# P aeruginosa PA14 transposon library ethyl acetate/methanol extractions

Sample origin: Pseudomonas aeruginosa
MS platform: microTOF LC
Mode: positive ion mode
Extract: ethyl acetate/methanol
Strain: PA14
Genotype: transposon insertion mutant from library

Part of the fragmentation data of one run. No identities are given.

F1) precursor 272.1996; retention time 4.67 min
105.0448; 2 / 146.0585; 4 / 155.0803; 3 / 158.0550; 3 / 159.0714; 25 / 160.0717; 4 / 168.0829; 4 / 172.0767; 24 / 173.0842; 6 / 175.0638; 11
184.0734; 28 / 185.0831; 20 / 186.0572; 18 / 188.0740; 7 / 189.0760; 3 / 200.0882; 3 / 270.1841; 26 / 272.1990; 100

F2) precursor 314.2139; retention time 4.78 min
146.0635; 18 / 158.0596; 19 / 159.0697; 50 / 160.0710; 12 / 162.0577; 10 / 172.0777; 33 / 173.0840; 7 / 174.0561; 10 / 175.0638; 38 / 176.0697; 9
184.0765; 29 / 186.0869; 10 / 188.0699; 28 / 198.0904; 8 / 216.1080; 12 / 296.2023; 9 / 312.2157; 9 / 314.2110; 100

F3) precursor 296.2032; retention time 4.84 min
144.0454; 6 / 159.0675; 56 / 168.0818; 4 / 172.0756; 45 / 173.0837; 19 / 183.0690; 14 / 184.0756; 24 / 185.0834; 12 / 186.0863; 4 / 196.0766; 14
197.0817; 5 / 198.0910; 6 / 200.1106; 4 / 210.0903; 27 / 211.0979; 15 / 224.1082; 12 / 225.1175; 5 / 296.2042; 100

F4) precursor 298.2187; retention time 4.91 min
130.0666; 7 / 159.0685; 45 / 162.0816; 3 / 172.0740; 30 / 173.0821; 7 / 183.0652; 3 / 184.0758; 24 / 185.0785; 10 / 186.0871; 12 / 198.0953; 12
201.1023; 3 / 210.0872; 15 / 211.1032; 3 / 212.1069; 5 / 225.1076; 3 / 257.2089; 3 / 296.2015; 16 / 298.2173; 100

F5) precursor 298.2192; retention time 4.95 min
146.0615; 3 / 158.0577; 3 / 159.0689; 26 / 160.0752; 6 / 168.0785; 3 / 172.0773; 20 / 173.0806; 4 / 184.0763; 28 / 185.0837; 21 / 186.0924; 14
197.0825; 2 / 198.0932; 2 / 199.0955; 2 / 211.1054; 5 / 212.1034; 5 / 228.1495; 2 / 296.1990; 12 / 298.2183; 100

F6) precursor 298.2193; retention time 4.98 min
158.0650; 2 / 159.0696; 36 / 160.0771; 2 / 168.0814; 3 / 172.0762; 18 / 173.0811; 3 / 184.0771; 40 / 185.0840; 19 / 186.0887; 6 / 187.0915; 1
198.0904; 4 / 199.0969; 2 / 200.1022; 1 / 210.0882; 2 / 211.0975; 3 / 214.1233; 2 / 296.1982; 7 / 298.2175; 100

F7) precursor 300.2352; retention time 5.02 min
159.0696; 31 / 160.0731; 3 / 168.0826; 2 / 172.0757; 12 / 173.0801; 2 / 175.0630; 1 / 184.0771; 17 / 185.0830; 11 / 186.0905; 6 / 198.0929; 2
298.2176; 47 / 300.2338; 100

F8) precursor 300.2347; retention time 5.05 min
158.0656; 2 / 159.0695; 29 / 160.0740; 4 / 168.0814; 5 / 169.0805; 1 / 172.0757; 17 / 173.0824; 2 / 175.0663; 2 / 184.0762; 18 / 185.0838; 11
186.0893; 4 / 198.0868; 2 / 241.9556; 1 / 298.2180; 51 / 300.2345; 100

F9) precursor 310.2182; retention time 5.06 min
130.0594; 10 / 156.0825; 14 / 158.0574; 19 / 159.0705; 92 / 172.0778; 100 / 173.0807; 34 / 174.0546; 25 / 183.0690; 16 / 184.0738; 55 / 185.0871; 15
186.0866; 28 / 188.0694; 37 / 199.0685; 12 / 200.1047; 36 / 212.1093; 10 / 228.1398; 17 / 243.9923; 13 / 310.2164; 78

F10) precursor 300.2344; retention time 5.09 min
159.0685; 29 / 160.0717; 2 / 168.0799; 3 / 172.0773; 19 / 173.0829; 4 / 184.0768; 32 / 185.0830; 19 / 186.0896; 6 / 198.0941; 3 / 199.1014; 3
298.2175; 83 / 300.2336; 100

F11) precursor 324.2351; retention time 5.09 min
100.0309; 9 / 116.0656; 13 / 145.1029; 9 / 159.0701; 56 / 160.0777; 31 / 168.0817; 11 / 169.0913; 10 / 172.0718; 44 / 173.0930; 9 / 176.0658; 8
184.0746; 35 / 185.0765; 12 / 186.0824; 12 / 190.0243; 9 / 198.0939; 22 / 227.0820; 11 / 283.8177; 9 / 324.2339; 100

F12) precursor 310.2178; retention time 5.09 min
144.0377; 18 / 146.0528; 16 / 147.0596; 20 / 159.0686; 100 / 172.0752; 51 / 174.0553; 23 / 175.0602; 52 / 184.0756; 32 / 185.0839; 33 / 186.0549; 20
187.0575; 17 / 210.0948; 35 / 212.0718; 26 / 218.1339; 17 / 227.0916; 18 / 272.2026; 19 / 293.1820; 27 / 310.2154; 78

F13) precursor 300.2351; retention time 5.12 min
159.0695; 29 / 160.0721; 5 / 168.0803; 4 / 172.0766; 21 / 173.0827; 4 / 184.0773; 27 / 185.0830; 18 / 186.0914; 8 / 198.0921; 4 / 199.0951; 1
298.2178; 54 / 300.2339; 100

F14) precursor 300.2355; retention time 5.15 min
145.0538; 1 / 146.0639; 1 / 159.0697; 33 / 160.0750; 6 / 168.0808; 2 / 172.0763; 17 / 173.0840; 3 / 174.0836; 1 / 184.0764; 11 / 185.0831; 8
186.0901; 6 / 198.0913; 1 / 298.2174; 26 / 300.2340; 100

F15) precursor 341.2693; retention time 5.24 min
158.0555; 50 / 159.0689; 48 / 170.0707; 20 / 172.0740; 100 / 176.0742; 22 / 184.0707; 31 / 186.0593; 27 / 196.0726; 19 / 198.0858; 39 / 200.1046; 32
203.0958; 19 / 214.0861; 26 / 227.0820; 32 / 238.1143; 21 / 283.1523; 20 / 284.2903; 20 / 301.1587; 25 / 324.2406; 36

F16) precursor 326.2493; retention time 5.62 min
114.0282; 5 / 146.0296; 8 / 158.9941; 6 / 159.0695; 24 / 169.0827; 5 / 172.0646; 6 / 173.0804; 7 / 174.0442; 4 / 184.0704; 17 / 185.0828; 12
188.0697; 5 / 204.0685; 6 / 211.1211; 5 / 227.0912; 4 / 229.1127; 5 / 253.1055; 4 / 324.2486; 4 / 326.2456; 100

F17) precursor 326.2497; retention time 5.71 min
123.0971; 9 / 145.0567; 10 / 159.0695; 22 / 168.0815; 11 / 173.0723; 9 / 184.0751; 39 / 185.0838; 35 / 186.0909; 10 / 198.0878; 17 / 199.1006; 9
203.0956; 7 / 227.0914; 8 / 229.7887; 11 / 263.1407; 6 / 273.1353; 9 / 305.1090; 9 / 324.2374; 6 / 326.2454; 100

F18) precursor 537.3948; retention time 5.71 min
95.0832; 18 / 107.0864; 12 / 111.0907; 11 / 122.1091; 15 / 123.1184; 10 / 135.1166; 35 / 153.1269; 100 / 154.1307; 63 / 163.1484; 31 / 164.1523; 27
171.1394; 23 / 173.0089; 10 / 181.1639; 39 / 182.1668; 37 / 199.1687; 18 / 340.3139; 15 / 366.3375; 11 / 537.3911; 71

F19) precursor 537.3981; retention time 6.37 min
109.1005; 5 / 167.1404; 6 / 173.0924; 6 / 247.2680; 4 / 265.2847; 4 / 274.1822; 6 / 371.2293; 4 / 497.3026; 4 / 535.3872; 4 / 537.3953; 100

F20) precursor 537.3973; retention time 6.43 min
93.0738; 6 / 111.0732; 7 / 113.0974; 6 / 149.1299; 7 / 171.1189; 8 / 211.0928; 8 / 223.2078; 7 / 228.2062; 7 / 257.2488; 8 / 258.2619; 7
265.2511; 14 / 315.1424; 8 / 340.2916; 6 / 370.2104; 6 / 426.7952; 6 / 496.2886; 9 / 497.2869; 9 / 537.3939; 100

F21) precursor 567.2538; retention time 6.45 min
149.1299; 10 / 150.1356; 12 / 196.1700; 11 / 214.2065; 10 / 223.2078; 10 / 253.0340; 9 / 265.2637; 15 / 266.2551; 8 / 279.0477; 10 / 284.2999; 12
294.0602; 100 / 295.0640; 15 / 311.2954; 21 / 316.3090; 9 / 368.3494; 16 / 401.0448; 10 / 523.2742; 13 / 564.4859; 9

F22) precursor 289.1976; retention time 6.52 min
147.0708; 14 / 159.0654; 25 / 172.0792; 10 / 174.0538; 9 / 175.0637; 100 / 186.0556; 33 / 187.0585; 41 / 188.0699; 26 / 196.0719; 9 / 200.0726; 8
202.0881; 23 / 203.1033; 8 / 218.1142; 10 / 253.1456; 13 / 286.1833; 25 / 287.1844; 28 / 289.1998; 93

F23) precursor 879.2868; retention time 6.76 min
116.0514; 6 / 172.1156; 27 / 174.1084; 9 / 175.1190; 9 / 267.9800; 6 / 335.9084; 10 / 395.1693; 7 / 413.3013; 9 / 435.3837; 7 / 470.7797; 5
471.1002; 100 / 472.1048; 35 / 473.1093; 60 / 474.1088; 18 / 475.0999; 16 / 490.3900; 7 / 643.4207; 9

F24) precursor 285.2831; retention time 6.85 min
93.0738; 7 / 146.0593; 10 / 147.0748; 7 / 156.0500; 6 / 158.0628; 8 / 162.0542; 8 / 175.0646; 63 / 176.0734; 6 / 184.0786; 6 / 186.0566; 100
187.0654; 13 / 188.0696; 44 / 189.0757; 11 / 198.0890; 9 / 200.0719; 19 / 201.0744; 7 / 202.0881; 12 / 215.0936; 9

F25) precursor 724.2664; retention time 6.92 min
223.0530; 9 / 241.1887; 5 / 333.0338; 5 / 359.0499; 7 / 399.0793; 8 / 415.1130; 13 / 479.0438; 6 / 549.1993; 6 / 667.2018; 19 / 668.1970; 9
669.1979; 9 / 683.2319; 100 / 684.2312; 34 / 685.2271; 55 / 686.2197; 10 / 687.2263; 5 / 721.3558; 17 / 722.3569; 8

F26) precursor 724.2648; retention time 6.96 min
279.1156; 4 / 331.0433; 4 / 333.0287; 4 / 359.0461; 5 / 415.1064; 9 / 603.7935; 4 / 627.1684; 8 / 667.2064; 15 / 668.2134; 7 / 669.2006; 5
683.2300; 100 / 684.2388; 28 / 685.2283; 27 / 686.2440; 5 / 686.5103; 4 / 689.5699; 4 / 721.3539; 9 / 722.3786; 6

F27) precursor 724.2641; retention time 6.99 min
333.0435; 3 / 359.0451; 8 / 377.0599; 4 / 399.0842; 4 / 401.0693; 4 / 415.1134; 5 / 416.1169; 4 / 433.1330; 3 / 550.2115; 3 / 627.1783; 6
667.2020; 16 / 668.2018; 6 / 669.1896; 3 / 670.1972; 4 / 683.2332; 100 / 684.2416; 38 / 685.2325; 40 / 686.2405; 13

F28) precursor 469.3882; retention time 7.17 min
172.1195; 19 / 286.0338; 10 / 313.8662; 8 / 442.3686; 5 / 467.3766; 3 / 469.3864; 100

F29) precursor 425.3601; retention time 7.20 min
311.3194; 6 / 366.2610; 6 / 385.1870; 5 / 407.2983; 7 / 423.3329; 47 / 425.3587; 100

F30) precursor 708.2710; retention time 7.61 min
299.0252; 9 / 301.0269; 9 / 333.0624; 6 / 383.0867; 20 / 416.1288; 5 / 433.1251; 7 / 463.0705; 5 / 595.1516; 8 / 611.1780; 6 / 636.1899; 5
651.2095; 17 / 652.2245; 9 / 653.2067; 6 / 667.2422; 100 / 668.2449; 30 / 669.2386; 52 / 670.2332; 12 / 685.2463; 6

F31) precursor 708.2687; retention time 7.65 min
121.0976; 10 / 237.0737; 8 / 253.0764; 8 / 299.0322; 16 / 301.0207; 13 / 315.0587; 19 / 317.0445; 8 / 383.0880; 24 / 385.0737; 13 / 421.1027; 9
433.1167; 9 / 569.9094; 8 / 651.2059; 24 / 653.2056; 30 / 667.2405; 100 / 668.2401; 54 / 669.2419; 34 / 670.2220; 18

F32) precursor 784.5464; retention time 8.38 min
122.0969; 100 / 123.0979; 10 / 124.0876; 28 / 125.1059; 3 / 439.1887; 3 / 440.2372; 3 / 495.2564; 8 / 529.4440; 2 / 551.3262; 5 / 607.3707; 6
608.3806; 6 / 663.4426; 6 / 664.4559; 4 / 701.3171; 3

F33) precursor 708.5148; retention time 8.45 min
307.1057; 9 / 327.0790; 7 / 383.1385; 16 / 439.2043; 38 / 440.2061; 15 / 495.2679; 81 / 496.2758; 38 / 497.2761; 13 / 538.4021; 8 / 551.3312; 50
552.3387; 17 / 553.3296; 7 / 607.3954; 100 / 608.3935; 28 / 610.3763; 7 / 663.4509; 51 / 664.4727; 20 / 665.4772; 7

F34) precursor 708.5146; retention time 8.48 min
189.1643; 11 / 307.1168; 10 / 327.0674; 9 / 365.1036; 12 / 383.1327; 11 / 439.1992; 69 / 440.2001; 19 / 453.2673; 14 / 495.2667; 100 / 496.2599; 58
551.3337; 54 / 552.3405; 27 / 607.3976; 77 / 608.3973; 46 / 663.4468; 32 / 664.4615; 14 / 680.4812; 9 / 687.4898; 7

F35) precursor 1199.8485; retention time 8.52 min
537.3954; 100 / 538.3975; 31 / 539.3943; 9 / 685.4348; 13 / 686.4376; 5

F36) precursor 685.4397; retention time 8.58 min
173.0759; 2 / 269.2447; 2 / 274.1193; 3 / 384.1479; 3 / 439.1919; 3 / 495.2623; 3 / 496.2521; 3 / 551.3295; 2 / 552.3327; 2 / 585.2856; 2
608.3806; 3 / 685.4338; 100
